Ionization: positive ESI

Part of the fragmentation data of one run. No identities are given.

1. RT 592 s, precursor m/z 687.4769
(115.080 80)
(138.911 68)
(209.075 68)
(244.175 78)
(248.167 73)
(267.181 70)
(276.004 63)
(280.962 78)
(302.209 116)
(305.870 70)
(313.198 68)
(351.216 63)
(377.229 75)
(421.965 75)
(455.305 82)
(487.335 66)
(507.338 75)
(524.200 73)
(544.593 97)
(593.134 90)
(619.482 78)
(675.542 70)
(683.498 109)
(685.445 194)
(685.483 201)
(687.472 1000)

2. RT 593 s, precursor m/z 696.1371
(81.032 85)
(115.076 79)
(157.130 79)
(175.133 144)
(185.121 95)
(190.906 126)
(197.112 77)
(215.141 85)
(225.078 85)
(233.190 95)
(247.162 110)
(273.184 110)
(306.210 103)
(396.997 95)
(436.270 82)
(437.784 138)
(438.288 120)
(473.300 90)
(506.994 82)
(525.346 85)
(624.444 87)
(659.207 105)
(681.797 82)
(692.218 95)
(692.823 110)
(693.164 103)
(693.452 87)
(696.136 1000)

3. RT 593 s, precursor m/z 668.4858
(80.948 428)
(115.079 428)
(166.127 612)
(184.884 490)
(195.804 755)
(235.183 735)
(265.148 469)
(281.125 490)
(290.912 551)
(299.741 449)
(303.025 510)
(330.035 531)
(365.199 612)
(417.307 510)
(503.047 490)
(526.282 551)
(550.400 449)
(554.963 469)
(641.942 490)
(663.324 1000)
(664.790 694)
(665.454 837)
(665.529 612)
(665.990 816)
(666.144 469)
(666.456 571)
(666.586 469)
(666.946 653)

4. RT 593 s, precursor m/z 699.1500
(81.014 111)
(115.075 114)
(137.115 108)
(159.135 89)
(171.048 123)
(186.122 99)
(244.045 111)
(247.160 111)
(263.075 96)
(266.839 96)
(351.285 130)
(389.162 102)
(429.285 111)
(480.039 127)
(525.937 96)
(582.891 142)
(639.432 86)
(667.165 111)
(667.963 83)
(669.450 83)
(691.922 108)
(695.979 86)
(696.144 395)
(696.470 957)
(696.677 93)
(696.806 1000)
(697.143 540)
(697.203 102)

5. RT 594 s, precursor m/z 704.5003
(143.112 367)
(191.179 329)
(194.110 342)
(214.141 557)
(232.121 367)
(364.787 583)
(372.967 342)
(418.307 380)
(497.311 342)
(615.706 342)
(686.085 329)
(687.127 329)
(700.458 316)
(701.016 316)
(701.342 430)
(701.408 329)
(701.504 646)
(701.979 633)
(702.478 1000)
(702.740 443)
(702.983 722)

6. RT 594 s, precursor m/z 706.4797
(107.980 32)
(175.134 37)
(221.157 34)
(247.830 36)
(292.085 37)
(303.972 37)
(306.195 39)
(325.221 34)
(394.000 34)
(431.289 44)
(437.855 38)
(514.428 34)
(557.947 34)
(621.420 38)
(634.914 37)
(641.932 39)
(643.289 39)
(665.344 35)
(670.956 35)
(675.103 43)
(676.414 36)
(687.213 41)
(687.867 59)
(702.731 34)
(703.250 45)
(703.477 46)
(704.665 35)
(706.481 1000)

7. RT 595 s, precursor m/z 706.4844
(80.948 31)
(87.045 39)
(186.123 40)
(216.946 35)
(267.172 37)
(311.102 38)
(312.205 39)
(387.238 42)
(481.201 33)
(505.332 52)
(569.367 40)
(629.492 31)
(641.429 41)
(662.732 38)
(702.563 40)
(702.830 32)
(702.972 42)
(703.223 73)
(703.392 56)
(703.445 41)
(703.489 108)
(703.536 56)
(703.985 96)
(704.182 41)
(704.224 32)
(704.489 137)
(706.486 1000)

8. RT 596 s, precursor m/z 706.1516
(173.079 55)
(186.126 36)
(203.053 29)
(228.824 31)
(239.093 27)
(244.164 32)
(286.187 28)
(306.200 37)
(311.871 29)
(317.896 29)
(325.214 42)
(345.235 27)
(409.283 36)
(421.959 48)
(592.202 29)
(619.414 35)
(626.859 33)
(690.347 34)
(699.175 30)
(702.546 37)
(702.973 53)
(703.247 32)
(703.488 49)
(703.811 46)
(703.982 61)
(704.494 51)
(704.585 29)
(706.147 1000)

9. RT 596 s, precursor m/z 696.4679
(81.031 350)
(135.006 159)
(139.065 153)
(157.096 223)
(175.131 210)
(186.122 172)
(233.172 255)
(248.163 223)
(251.096 153)
(255.156 159)
(256.091 153)
(329.195 166)
(341.149 153)
(342.212 344)
(366.015 159)
(411.194 229)
(467.301 382)
(524.271 172)
(535.212 159)
(602.406 166)
(621.419 210)
(670.769 236)
(692.487 210)
(693.128 217)
(694.467 268)
(694.528 178)
(694.803 178)
(696.474 1000)

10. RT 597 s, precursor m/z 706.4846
(173.080 22)
(186.122 22)
(191.902 29)
(214.140 19)
(273.185 21)
(280.173 19)
(287.195 24)
(301.207 21)
(305.873 36)
(370.909 21)
(575.247 24)
(576.437 19)
(612.422 47)
(624.441 19)
(631.394 19)
(670.461 24)
(699.149 19)
(702.810 24)
(702.995 34)
(703.479 64)
(703.808 28)
(703.997 28)
(704.485 83)
(704.587 23)
(704.930 19)
(706.484 1000)

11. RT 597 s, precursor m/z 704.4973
(90.978 208)
(108.090 246)
(186.126 231)
(191.066 231)
(194.124 215)
(215.145 200)
(242.255 208)
(353.099 208)
(365.002 192)
(388.235 200)
(391.279 315)
(545.362 208)
(553.862 192)
(560.843 200)
(599.255 292)
(600.520 231)
(636.143 261)
(645.583 277)
(648.365 285)
(679.493 215)
(687.469 223)
(699.205 215)
(700.893 231)
(701.995 192)
(702.497 516)
(704.491 1000)

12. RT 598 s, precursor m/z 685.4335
(145.901 36)
(175.130 83)
(264.177 35)
(266.815 34)
(287.193 31)
(307.281 28)
(314.135 34)
(427.203 34)
(452.273 31)
(486.053 28)
(496.334 31)
(515.225 27)
(545.406 27)
(584.384 33)
(609.663 31)
(642.318 46)
(681.459 44)
(681.793 36)
(682.126 50)
(682.477 97)
(682.792 34)
(682.908 43)
(682.978 61)
(683.520 36)
(685.439 1000)

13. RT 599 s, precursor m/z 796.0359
(81.071 116)
(102.099 112)
(140.078 112)
(175.129 159)
(274.917 116)
(283.271 142)
(309.275 129)
(324.879 120)
(342.981 107)
(477.222 150)
(492.077 112)
(554.889 112)
(562.997 107)
(572.021 167)
(597.171 124)
(603.069 116)
(717.486 163)
(754.485 137)
(758.543 167)
(778.902 116)
(790.804 107)
(792.567 120)
(792.633 214)
(793.155 129)
(793.544 322)
(793.746 116)
(794.209 107)
(796.038 1000)

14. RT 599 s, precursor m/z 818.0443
(89.059 112)
(118.093 91)
(133.083 87)
(145.106 136)
(152.118 87)
(157.126 98)
(233.177 98)
(273.193 101)
(309.277 318)
(315.002 91)
(328.167 94)
(467.313 115)
(483.245 91)
(491.411 105)
(584.890 108)
(624.451 94)
(669.442 105)
(730.013 112)
(738.494 119)
(739.515 101)
(803.504 105)
(807.540 94)
(814.576 150)
(815.059 122)
(815.617 94)
(815.844 112)
(816.019 171)
(818.052 1000)

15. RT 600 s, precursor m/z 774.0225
(154.989 76)
(157.100 76)
(265.247 98)
(283.265 108)
(310.881 70)
(384.910 70)
(416.275 73)
(437.800 87)
(441.146 87)
(447.284 122)
(449.105 81)
(467.316 68)
(552.371 106)
(597.008 79)
(687.167 81)
(715.462 70)
(722.476 103)
(730.850 87)
(752.562 87)
(769.858 73)
(770.411 73)
(770.518 160)
(770.738 130)
(771.047 154)
(771.550 106)
(771.651 73)
(772.316 127)
(774.017 1000)

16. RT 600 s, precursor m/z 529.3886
(97.102 69)
(115.017 83)
(125.087 75)
(190.902 61)
(192.894 64)
(194.984 69)
(203.050 122)
(286.141 61)
(291.083 44)
(294.800 44)
(303.786 52)
(350.130 52)
(360.938 55)
(392.879 61)
(427.078 47)
(445.349 64)
(449.154 52)
(459.981 66)
(487.796 44)
(488.042 77)
(490.430 69)
(517.703 58)
(522.360 61)
(526.328 91)
(527.220 52)
(527.399 204)
(529.388 1000)

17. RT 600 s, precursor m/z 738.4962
(137.101 109)
(176.090 97)
(186.125 187)
(218.918 120)
(284.830 86)
(285.279 90)
(294.147 97)
(307.152 101)
(309.274 90)
(452.289 180)
(454.971 127)
(457.270 94)
(464.976 90)
(477.170 116)
(527.660 124)
(574.374 124)
(582.883 139)
(665.702 142)
(702.443 139)
(734.507 157)
(734.706 191)
(734.978 109)
(735.025 180)
(735.526 109)
(735.864 112)
(736.484 221)
(736.562 109)
(738.502 1000)

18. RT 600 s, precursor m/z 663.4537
(157.124 72)
(326.141 75)
(327.074 237)
(364.894 81)
(383.129 143)
(384.148 90)
(439.201 327)
(440.203 230)
(494.091 75)
(495.264 1000)
(496.263 199)
(496.318 97)
(543.233 90)
(551.283 103)
(551.323 483)
(552.293 87)
(552.333 165)
(553.321 109)
(578.002 75)
(607.391 380)
(608.381 90)
(608.404 103)
(609.446 78)
(660.458 308)
(660.576 118)
(661.431 81)
(661.778 84)
(663.458 947)

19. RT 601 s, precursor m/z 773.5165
(110.069 91)
(166.128 103)
(239.913 113)
(244.163 97)
(252.056 88)
(267.155 78)
(303.217 94)
(307.951 125)
(345.726 97)
(360.747 116)
(439.049 94)
(448.547 94)
(553.879 91)
(568.652 91)
(608.932 85)
(663.456 81)
(694.469 107)
(712.985 135)
(715.820 85)
(716.143 81)
(720.815 103)
(739.008 113)
(769.863 147)
(770.000 107)
(770.529 232)
(771.173 94)
(771.488 129)
(773.519 1000)

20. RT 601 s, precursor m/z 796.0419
(115.072 734)
(137.083 437)
(221.146 609)
(225.073 344)
(309.273 500)
(386.750 391)
(447.303 406)
(448.304 484)
(454.306 453)
(493.939 406)
(526.114 359)
(559.328 437)
(608.094 359)
(672.959 469)
(681.482 406)
(697.476 437)
(738.500 453)
(756.337 359)
(791.541 500)
(792.003 391)
(792.559 640)
(792.845 500)
(793.544 703)
(793.924 359)
(794.034 469)
(794.121 547)
(794.248 453)
(794.541 1000)

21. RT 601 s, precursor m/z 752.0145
(87.053 137)
(233.174 117)
(309.276 147)
(330.865 122)
(344.907 152)
(372.895 137)
(373.235 117)
(439.226 168)
(465.337 132)
(490.943 152)
(518.342 122)
(623.995 117)
(650.099 122)
(658.762 142)
(663.436 162)
(685.396 137)
(685.431 345)
(686.420 117)
(696.459 147)
(718.504 117)
(733.015 142)
(740.518 157)
(747.976 127)
(749.021 401)
(749.503 381)
(749.830 507)
(750.508 350)
(752.008 1000)

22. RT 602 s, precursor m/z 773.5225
(117.091 81)
(137.107 97)
(157.120 89)
(176.981 55)
(191.036 73)
(211.089 58)
(233.172 55)
(267.128 63)
(273.104 58)
(309.281 73)
(347.167 55)
(349.136 86)
(351.227 65)
(425.068 58)
(467.312 63)
(496.828 55)
(587.056 60)
(663.444 79)
(685.419 76)
(715.487 73)
(728.230 73)
(729.998 60)
(769.491 81)
(769.674 60)
(769.741 84)
(771.042 113)
(771.517 68)
(773.519 1000)

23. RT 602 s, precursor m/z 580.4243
(123.041 38)
(133.977 46)
(143.021 49)
(210.883 37)
(218.992 28)
(225.097 35)
(228.081 43)
(236.828 40)
(267.171 38)
(283.155 26)
(321.143 35)
(337.016 35)
(352.179 38)
(409.228 29)
(412.976 65)
(465.355 34)
(557.457 35)
(564.544 25)
(564.641 26)
(577.889 32)
(578.499 37)
(580.422 1000)

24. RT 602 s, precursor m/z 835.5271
(85.098 44)
(171.059 39)
(173.078 1000)
(174.083 53)
(185.150 42)
(442.355 38)
(450.704 47)
(563.357 56)
(665.461 61)
(675.411 41)
(684.624 50)
(685.433 52)
(686.433 47)
(715.443 45)
(751.510 56)
(751.997 88)
(760.847 50)
(774.013 44)
(782.300 39)
(801.057 55)
(806.629 55)
(819.535 39)
(831.518 39)
(832.167 60)
(832.227 44)
(833.049 39)
(833.244 44)
(833.447 50)

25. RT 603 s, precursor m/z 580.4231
(101.066 36)
(158.986 41)
(173.087 30)
(182.046 22)
(190.898 23)
(203.038 27)
(222.978 22)
(249.148 23)
(289.970 23)
(292.215 28)
(329.763 31)
(330.992 30)
(339.325 29)
(344.028 34)
(352.212 23)
(382.139 24)
(389.212 23)
(431.343 26)
(451.027 31)
(451.236 29)
(460.898 29)
(523.122 24)
(535.003 40)
(538.058 26)
(559.856 36)
(566.283 28)
(578.423 44)
(580.423 1000)

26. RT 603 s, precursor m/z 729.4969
(309.276 26)
(647.424 20)
(685.439 1000)
(686.440 494)
(687.447 128)
(688.454 25)
(725.487 35)
(725.828 41)
(726.167 61)
(726.482 30)
(727.139 20)
(729.507 99)

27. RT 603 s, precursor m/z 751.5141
(83.086 74)
(87.054 130)
(132.995 69)
(229.128 98)
(282.991 64)
(283.266 80)
(309.275 159)
(337.247 64)
(345.019 74)
(393.314 74)
(394.760 90)
(465.386 66)
(532.357 69)
(546.109 74)
(652.297 72)
(685.428 106)
(685.472 127)
(705.052 66)
(706.717 96)
(719.515 146)
(722.919 80)
(723.522 82)
(725.497 66)
(739.739 72)
(749.036 82)
(749.520 225)
(749.834 162)
(751.505 1000)

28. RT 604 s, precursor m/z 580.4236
(80.950 20)
(117.091 24)
(173.089 21)
(252.965 21)
(253.146 24)
(256.013 20)
(307.254 21)
(310.329 25)
(337.166 24)
(341.039 20)
(346.157 30)
(353.223 19)
(374.260 22)
(412.936 20)
(425.075 19)
(457.305 27)
(457.804 32)
(526.061 24)
(527.024 28)
(532.442 20)
(532.985 24)
(533.933 19)
(537.039 25)
(567.715 29)
(576.391 18)
(577.903 19)
(578.254 18)
(580.425 1000)

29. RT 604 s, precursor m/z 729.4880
(685.436 1000)
(686.439 445)
(687.442 78)
(725.492 30)
(725.832 69)
(726.175 59)
(729.498 112)

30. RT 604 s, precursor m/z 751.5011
(87.057 210)
(216.108 74)
(246.182 61)
(248.172 82)
(293.085 61)
(309.198 69)
(329.229 69)
(404.053 64)
(415.935 77)
(439.307 66)
(606.387 69)
(716.975 110)
(721.027 66)
(728.249 95)
(733.081 69)
(733.481 82)
(747.896 171)
(748.042 107)
(748.194 87)
(748.498 84)
(748.711 82)
(748.828 82)
(749.010 74)
(749.066 69)
(749.158 72)
(749.506 199)
(749.839 240)
(751.508 1000)

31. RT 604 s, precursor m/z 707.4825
(157.124 72)
(175.133 82)
(201.030 72)
(266.141 80)
(306.209 77)
(310.284 77)
(384.137 77)
(466.798 98)
(603.402 88)
(617.370 85)
(663.436 74)
(670.950 69)
(694.517 88)
(699.216 82)
(699.888 72)
(701.954 88)
(703.472 77)
(703.835 77)
(705.016 157)
(705.383 162)
(705.470 434)
(705.523 117)
(705.801 173)
(707.485 1000)

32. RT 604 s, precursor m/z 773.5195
(110.071 113)
(173.081 76)
(350.005 137)
(372.141 76)
(432.095 76)
(447.027 87)
(454.964 78)
(467.322 76)
(471.037 81)
(475.801 78)
(533.045 90)
(549.993 76)
(685.434 142)
(686.451 78)
(688.485 78)
(716.139 119)
(716.784 76)
(725.504 93)
(729.483 76)
(762.971 81)
(769.516 93)
(769.944 96)
(770.133 110)
(771.008 151)
(771.412 102)
(771.497 137)
(772.009 78)
(773.524 1000)

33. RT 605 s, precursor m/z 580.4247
(99.115 15)
(114.137 16)
(165.094 16)
(166.988 20)
(178.990 23)
(186.125 25)
(217.105 42)
(231.164 19)
(248.865 29)
(293.130 17)
(296.260 19)
(325.121 19)
(351.121 18)
(353.056 19)
(357.287 17)
(372.076 17)
(408.315 18)
(414.229 16)
(448.310 19)
(488.224 21)
(516.984 18)
(519.391 19)
(564.370 20)
(577.408 23)
(578.112 17)
(578.204 17)
(578.668 16)
(580.423 1000)

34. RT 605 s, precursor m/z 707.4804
(176.142 61)
(186.119 65)
(199.025 91)
(206.888 83)
(235.161 61)
(243.158 77)
(286.186 83)
(466.338 63)
(478.997 67)
(592.316 61)
(642.411 67)
(701.963 59)
(703.697 63)
(703.829 57)
(703.984 65)
(704.512 257)
(704.847 57)
(705.132 107)
(705.425 63)
(705.483 158)
(705.806 103)
(707.480 1000)

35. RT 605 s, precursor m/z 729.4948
(685.437 1000)
(686.441 565)
(687.441 149)
(706.489 26)
(725.497 26)
(725.832 63)
(726.188 50)
(726.492 37)
(727.167 22)
(729.498 148)

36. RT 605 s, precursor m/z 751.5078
(87.056 44)
(217.118 48)
(273.184 48)
(276.993 46)
(291.010 56)
(309.282 104)
(327.219 50)
(363.902 50)
(438.217 48)
(539.860 50)
(545.388 56)
(556.706 63)
(609.397 48)
(663.453 62)
(684.996 50)
(685.434 56)
(705.468 56)
(719.993 52)
(745.051 67)
(745.114 46)
(747.733 75)
(748.186 62)
(748.504 117)
(749.025 113)
(749.505 96)
(749.822 87)
(751.505 1000)

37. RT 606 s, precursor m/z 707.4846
(90.975 64)
(244.136 66)
(257.161 71)
(267.172 71)
(271.151 73)
(287.185 64)
(302.206 98)
(306.220 73)
(306.873 66)
(309.280 181)
(323.138 123)
(352.223 71)
(383.141 66)
(389.270 64)
(467.314 66)
(583.906 69)
(663.453 185)
(685.160 69)
(703.978 210)
(704.817 133)
(705.123 85)
(705.462 277)
(705.537 81)
(705.808 277)
(707.483 1000)

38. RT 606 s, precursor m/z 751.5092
(87.055 134)
(186.993 85)
(275.109 85)
(284.265 107)
(287.192 98)
(315.152 79)
(322.716 91)
(371.737 88)
(435.292 98)
(438.777 98)
(462.329 79)
(523.990 79)
(581.925 79)
(663.450 110)
(685.433 146)
(686.435 98)
(694.796 116)
(696.402 104)
(705.796 82)
(733.455 85)
(736.976 91)
(740.502 128)
(748.173 110)
(748.547 79)
(749.173 146)
(749.512 378)
(749.839 235)
(751.511 1000)

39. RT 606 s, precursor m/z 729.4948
(685.435 1000)
(686.441 534)
(687.443 100)
(706.146 22)
(725.510 34)
(725.832 77)
(726.160 68)
(726.495 32)
(729.491 138)

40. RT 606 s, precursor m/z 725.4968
(327.072 26)
(439.204 25)
(495.268 65)
(496.283 34)
(529.919 21)
(551.327 26)
(607.390 36)
(663.425 22)
(663.469 49)
(685.437 1000)
(686.438 405)
(687.442 81)
(688.463 30)
(706.151 23)
(723.514 20)
(725.499 133)

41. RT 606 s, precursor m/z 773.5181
(110.071 197)
(124.090 98)
(247.248 85)
(255.161 85)
(291.121 111)
(350.723 95)
(415.945 167)
(454.260 95)
(625.085 89)
(630.877 102)
(686.975 111)
(694.450 105)
(694.963 131)
(695.485 98)
(706.478 89)
(710.994 102)
(715.594 85)
(715.808 190)
(744.160 92)
(768.341 121)
(769.520 95)
(769.685 118)
(769.826 223)
(770.019 115)
(770.538 292)
(770.603 138)
(771.482 138)
(773.527 1000)

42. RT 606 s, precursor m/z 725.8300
(383.143 24)
(439.207 21)
(496.259 21)
(607.393 35)
(608.382 21)
(663.453 110)
(664.459 58)
(665.451 23)
(685.436 1000)
(686.442 462)
(687.441 141)
(694.974 21)
(725.830 100)

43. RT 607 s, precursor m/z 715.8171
(90.980 250)
(149.098 205)
(215.146 473)
(227.804 330)
(253.031 214)
(255.162 214)
(267.175 232)
(282.143 223)
(285.852 527)
(313.198 312)
(363.148 214)
(437.282 205)
(458.824 232)
(499.839 205)
(608.255 223)
(611.920 303)
(634.407 241)
(641.432 438)
(642.357 205)
(647.436 205)
(684.861 393)
(696.820 214)
(700.992 241)
(712.996 268)
(713.254 259)
(713.753 295)
(714.156 232)
(715.808 1000)

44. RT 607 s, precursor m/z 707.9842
(87.043 35)
(177.046 27)
(199.087 25)
(305.869 23)
(307.168 28)
(309.280 54)
(480.324 25)
(517.905 31)
(536.916 24)
(554.375 26)
(583.896 24)
(605.094 37)
(672.125 24)
(672.462 34)
(700.624 31)
(704.829 32)
(704.993 45)
(705.357 29)
(705.498 47)
(705.809 64)
(705.924 37)
(705.987 29)
(706.146 678)
(706.220 23)
(706.484 1000)
(707.980 265)

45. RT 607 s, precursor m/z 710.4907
(81.032 76)
(146.110 66)
(186.126 54)
(203.127 46)
(215.151 49)
(228.893 46)
(299.179 54)
(301.164 46)
(383.150 58)
(384.991 46)
(385.115 54)
(438.791 54)
(510.335 56)
(563.385 46)
(653.784 46)
(663.441 102)
(706.487 216)
(706.755 56)
(706.819 1000)
(706.980 119)
(707.149 348)
(707.481 484)
(707.830 81)
(707.988 433)
(708.476 260)
(708.687 63)
(708.982 110)
(710.492 345)

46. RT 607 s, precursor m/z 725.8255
(215.143 32)
(495.265 26)
(551.326 21)
(608.397 21)
(663.457 97)
(685.435 1000)
(686.440 497)
(687.444 79)
(703.460 21)
(725.832 193)

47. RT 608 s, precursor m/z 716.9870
(200.123 85)
(203.191 99)
(212.108 94)
(215.173 69)
(266.843 91)
(271.103 96)
(302.690 85)
(306.209 91)
(307.120 138)
(309.275 96)
(342.219 85)
(429.296 74)
(442.223 91)
(491.326 105)
(524.847 88)
(525.357 118)
(571.868 80)
(665.470 74)
(685.441 80)
(685.959 83)
(696.128 105)
(713.978 74)
(714.146 77)
(714.488 77)
(714.533 91)
(715.015 118)
(715.487 1000)
(716.993 262)

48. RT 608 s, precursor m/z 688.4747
(685.438 1000)
(685.965 67)
(686.443 524)

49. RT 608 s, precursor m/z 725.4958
(83.095 27)
(204.033 29)
(220.100 23)
(285.853 21)
(318.960 21)
(324.820 25)
(383.145 84)
(445.279 21)
(495.261 49)
(551.291 33)
(551.333 36)
(555.267 23)
(607.398 32)
(607.764 21)
(663.461 22)
(664.458 35)
(685.434 1000)
(686.438 205)
(687.440 104)
(688.448 66)
(700.811 45)
(702.176 26)
(722.452 25)
(723.452 33)
(723.503 21)
(723.893 28)
(725.496 226)

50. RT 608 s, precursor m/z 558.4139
(181.083 101)
(193.090 104)
(213.930 62)
(219.090 65)
(222.128 62)
(225.075 84)
(226.948 62)
(248.102 55)
(255.049 58)
(267.191 68)
(270.969 81)
(277.134 68)
(282.303 68)
(322.003 68)
(370.201 58)
(380.251 104)
(387.014 55)
(387.067 78)
(391.060 55)
(415.193 81)
(454.912 68)
(468.928 58)
(487.212 81)
(491.335 68)
(551.554 65)
(552.888 71)
(556.250 68)
(558.410 1000)

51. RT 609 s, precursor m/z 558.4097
(115.073 75)
(161.020 50)
(175.015 55)
(205.084 43)
(236.901 52)
(245.914 48)
(267.156 50)
(269.815 41)
(277.068 71)
(282.262 41)
(283.280 55)
(311.834 41)
(318.994 55)
(323.030 41)
(412.358 52)
(492.981 71)
(503.184 96)
(504.328 36)
(506.032 39)
(508.987 50)
(539.196 39)
(554.000 36)
(554.879 73)
(555.092 36)
(555.311 55)
(556.564 36)
(556.703 50)
(558.410 1000)
